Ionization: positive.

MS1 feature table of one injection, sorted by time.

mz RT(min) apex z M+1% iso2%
669.670 17.28 3.9e1 - - -
719.672 17.29 2.8e1 - - -
656.624 17.30 8.7e1 - - -
726.665 17.30 4.4e1 - - -
838.838 17.31 7.4e1 - - -
541.545 17.31 7.1e1 - - -
938.749 17.31 4.0e1 - - -
486.504 17.31 2.7e1 - - -
556.564 17.32 8.7e1 - - -
605.908 17.32 5.6e1 - - -
516.458 17.32 3.8e1 - - -
535.491 17.33 6.6e1 - - -
906.839 17.34 6.5e1 - - -
656.604 17.35 9.0e1 - - -
721.586 17.35 5.7e1 - - -
129.994 17.36 4.6e1 - - -
472.464 17.36 3.1e1 - - -
520.486 17.37 9.0e1 - - -
537.516 17.37 8.2e1 - - -
643.610 17.38 5.4e1 - - -
809.846 17.38 3.8e1 - - -
598.597 17.39 8.7e1 - - -
696.641 17.39 6.3e1 - - -
641.539 17.39 3.6e1 - - -
642.587 17.40 9.1e1 - - -
702.670 17.41 8.1e1 - - -
545.464 17.41 5.9e1 - - -
541.527 17.41 5.5e1 - - -
146.986 17.41 4.8e1 - - -
559.479 17.42 6.0e1 - - -
682.598 17.42 3.8e1 - - -
673.608 17.42 3.2e1 - - -
601.538 17.43 8.7e1 - - -
551.545 17.44 9.0e1 - - -
730.713 17.44 6.3e1 - - -
688.729 17.44 6.2e1 - - -
144.987 17.44 9.2e1 - - -
468.436 17.44 3.8e1 - - -
525.516 17.45 8.4e1 - - -
563.540 17.45 8.0e1 - - -
934.505 17.45 7.9e1 - - -
571.595 17.45 2.9e1 - - -
600.553 17.46 8.8e1 - - -
480.441 17.46 4.3e1 - - -
645.594 17.47 8.2e1 - - -
640.576 17.47 6.8e1 - - -
670.588 17.47 5.6e1 - - -
655.643 17.47 4.5e1 - - -
470.461 17.47 3.9e1 - - -
497.484 17.48 4.1e1 - - -
686.437 17.48 3.2e1 - - -
631.590 17.49 7.8e1 - - -
651.624 17.49 7.2e1 - - -
679.687 17.50 6.2e1 - - -
521.467 17.50 5.5e1 - - -
541.423 17.50 2.7e1 - - -
537.921 17.50 6.0e1 - - -
547.502 17.50 5.9e1 - - -
504.444 17.51 4.8e1 - - -
146.983 17.51 4.5e1 - - -
841.799 17.51 2.4e1 - - -
617.573 17.52 9.1e1 - - -
469.930 17.52 7.1e1 - - -
494.468 17.52 5.9e1 - - -
732.735 17.52 4.8e1 - - -
505.439 17.52 3.9e1 - - -
521.478 17.54 5.3e1 - - -
511.485 17.54 4.1e1 - - -
661.647 17.55 7.4e1 - - -
129.989 17.55 5.1e1 - - -
589.542 17.56 9.1e1 - - -
670.629 17.56 7.4e1 - - -
698.640 17.56 5.6e1 - - -
709.684 17.56 2.5e1 - - -
560.523 17.57 9.1e1 - - -
603.551 17.57 8.8e1 - - -
750.783 17.57 3.2e1 - - -
685.677 17.57 3.1e1 - - -
974.823 17.58 6.9e1 - - -
680.693 17.60 7.3e1 - - -
639.637 17.60 6.2e1 - - -
523.497 17.60 5.4e1 - - -
1149.834 17.60 3.5e1 - - -
553.544 17.62 6.7e1 - - -
1210.726 17.62 3.2e1 - - -
1074.768 17.63 4.7e1 - - -
700.638 17.63 4.2e1 - - -
516.454 17.64 3.6e1 - - -
773.802 17.64 2.6e1 - - -
480.457 17.65 4.1e1 - - -
663.660 17.66 8.3e1 - - -
537.903 17.66 6.4e1 - - -
908.784 17.66 2.7e1 - - -
1518.653 17.66 8.2e1 - - -
560.515 17.66 7.9e1 - - -
561.509 17.66 5.3e1 - - -
593.589 17.67 7.5e1 - - -
1217.793 17.67 6.7e1 - - -
642.604 17.68 7.4e1 - - -
572.504 17.68 7.2e1 - - -
651.658 17.68 6.8e1 - - -
870.753 17.68 5.0e1 - - -
621.603 17.69 8.8e1 - - -
597.502 17.69 3.7e1 - - -
577.549 17.71 8.4e1 - - -
633.610 17.71 8.2e1 - - -
673.872 17.71 5.6e1 - - -
675.640 17.71 5.2e1 - - -
558.519 17.71 5.0e1 - - -
514.880 17.71 3.2e1 - - -
1450.695 17.71 8.4e1 - - -
1278.661 17.71 3.6e1 - - -
786.814 17.72 5.2e1 - - -
701.675 17.72 4.0e1 - - -
600.541 17.73 8.9e1 - - -
539.528 17.73 6.8e1 - - -
401.937 17.73 4.5e1 - - -
677.671 17.74 7.4e1 - - -
582.863 17.74 3.4e1 - - -
605.910 17.76 8.1e1 - - -
809.856 17.76 7.8e1 - - -
712.656 17.76 5.0e1 - - -
514.516 17.76 4.2e1 - - -
633.616 17.77 7.4e1 - - -
575.526 17.77 7.2e1 - - -
645.590 17.77 5.9e1 - - -
714.672 17.77 4.4e1 - - -
672.643 17.77 8.8e1 - - -
567.552 17.77 8.8e1 - - -
605.567 17.77 8.3e1 - - -
659.638 17.78 4.2e1 - - -
690.661 17.79 8.3e1 - - -
612.628 17.79 5.3e1 - - -
680.678 17.80 8.1e1 - - -
486.811 17.81 3.3e1 - - -
301.894 17.85 5.9e1 - - -
156.974 17.86 7.1e1 - - -
143.958 17.86 5.5e1 - - -
109.023 17.87 4.4e1 - - -
597.648 17.87 3.4e1 - - -
138.996 17.88 2.5e1 - - -
114.968 17.89 4.1e1 - - -
308.850 17.90 3.0e1 - - -
171.997 17.92 9.1e1 - - -
148.471 17.92 2.5e1 - - -
451.799 17.93 4.8e1 - - -
414.751 17.94 3.7e1 - - -
579.711 17.94 3.1e1 - - -
386.820 17.95 7.7e1 - - -
531.738 17.95 4.9e1 - - -
493.730 17.95 1.7e1 - - -
109.023 17.96 3.7e1 - - -
143.958 17.98 3.4e1 - - -
603.693 17.98 2.7e1 - - -
538.767 17.98 2.1e1 - - -
310.857 17.99 6.1e1 - - -
172.976 17.99 3.6e1 - - -
511.752 17.99 2.1e1 - - -
383.832 17.99 2.0e1 - - -
483.788 17.99 3.5e1 - - -
133.962 18.01 1.5e1 - - -
149.960 18.02 5.9e1 - - -
566.682 18.02 9.1e0 - - -
618.680 18.03 2.4e1 - - -
527.777 18.03 2.3e1 - - -
500.765 18.03 2.0e1 - - -
112.020 18.04 5.3e1 - - -
410.796 18.04 3.6e1 - - -
449.788 18.04 1.7e1 - - -
697.664 18.04 1.6e1 - - -
111.978 18.04 6.2e1 - - -
112.957 18.04 1.8e1 - - -
418.791 18.05 2.2e1 - - -
126.976 18.05 1.7e1 - - -
455.767 18.06 5.4e1 - - -
501.769 18.06 1.7e1 - - -
635.706 18.06 1.1e1 - - -
386.827 18.07 5.4e1 - - -
142.969 18.10 8.2e1 - - -
183.979 18.10 3.0e1 - - -
187.965 18.10 2.3e1 - - -
165.952 18.10 1.0e1 - - -
100.510 18.10 2.4e1 - - -
426.846 18.11 3.9e1 - - -
131.967 18.11 2.0e1 - - -
136.469 18.11 1.1e1 - - -
236.948 18.12 4.8e1 - - -
112.968 18.12 1.8e1 - - -
388.872 18.12 9.1e0 - - -
594.702 18.13 8.1e0 - - -
463.760 18.14 1.1e1 - - -
236.955 18.15 4.4e1 - - -
141.003 18.15 1.3e1 - - -
156.974 18.17 2.6e1 - - -
419.813 18.17 7.6e0 - - -
383.860 18.17 7.1e0 - - -
159.972 18.19 5.9e1 - - -
151.949 18.19 1.4e1 - - -
101.042 18.19 9.1e0 - - -
434.769 18.19 7.1e0 - - -
